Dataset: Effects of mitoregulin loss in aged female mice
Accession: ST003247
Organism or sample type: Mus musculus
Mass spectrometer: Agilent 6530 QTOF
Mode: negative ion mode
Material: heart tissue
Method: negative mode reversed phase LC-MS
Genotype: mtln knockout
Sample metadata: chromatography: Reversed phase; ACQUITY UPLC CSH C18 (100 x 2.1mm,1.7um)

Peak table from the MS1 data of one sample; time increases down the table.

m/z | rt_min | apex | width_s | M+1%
937.8 | 15.04 | 3.3e2 | 7 | -
949.8 | 15.04 | 2.8e2 | 6 | -
961.8 | 15.05 | 2.6e2 | 6 | -
341.9 | 15.06 | 4.8e2 | 16 | -
963.8 | 15.07 | 3.2e2 | 5 | -
119.9 | 15.09 | 4.1e2 | 31 | -
184.9 | 15.12 | 3.2e2 | 6 | -
448.6 | 15.13 | 3.3e2 | 31 | -
446.6 | 15.17 | 4.5e2 | 63 | -
194.9 | 15.26 | 3.6e2 | 44 | -
379.3 | 15.36 | 4.3e2 | 23 | -
378.3 | 15.38 | 3.6e2 | 10 | -
103.0 | 15.41 | 2.9e2 | 4 | -
852.6 | 15.50 | 2.5e2 | 8 | -
130.0 | 15.55 | 4.3e2 | 58 | -
380.7 | 15.57 | 3.4e2 | 16 | -
103.0 | 15.70 | 2.7e2 | 25 | -
378.3 | 15.75 | 3.4e2 | 6 | -
249.0 | 15.77 | 3.7e2 | 26 | -
194.9 | 15.99 | 2.7e2 | 6 | -
130.0 | 16.19 | 2.4e2 | 8 | -
339.2 | 16.35 | 2.3e2 | 8 | -
791.5 | 16.40 | 3.0e2 | 25 | -
249.0 | 16.53 | 3.3e2 | 43 | -
446.6 | 16.58 | 2.6e2 | 4 | -
325.2 | 16.61 | 4.7e2 | 191 | -
491.4 | 16.66 | 3.3e2 | 31 | -
791.5 | 16.78 | 2.7e2 | 4 | -
130.0 | 16.82 | 3.2e2 | 4 | -
339.2 | 16.84 | 2.5e2 | 4 | -
130.0 | 16.96 | 3.6e2 | 9 | -
791.5 | 16.97 | 2.9e2 | 15 | -
339.2 | 16.97 | 2.5e2 | 4 | -
147.0 | 17.02 | 2.9e2 | 14 | -
378.3 | 17.09 | 4.0e2 | 108 | -
446.6 | 17.09 | 2.6e2 | 12 | -
311.2 | 17.22 | 4.6e2 | 194 | -
968.0 | 17.23 | 2.6e2 | 12 | -
147.0 | 17.28 | 3.1e2 | 4 | -
379.3 | 17.30 | 5.1e2 | 105 | -
791.5 | 17.31 | 3.0e2 | 9 | -
339.2 | 17.35 | 3.1e2 | 32 | -
491.4 | 17.37 | 3.4e2 | 26 | -
380.7 | 17.62 | 4.7e2 | 76 | -
791.5 | 17.62 | 3.4e2 | 3 | -
100.9 | 17.66 | 3.8e2 | 3 | -
588.9 | 17.66 | 2.8e2 | 3 | -
181.0 | 17.67 | 5.1e2 | 6 | -
384.9 | 17.67 | 4.8e2 | 3 | -
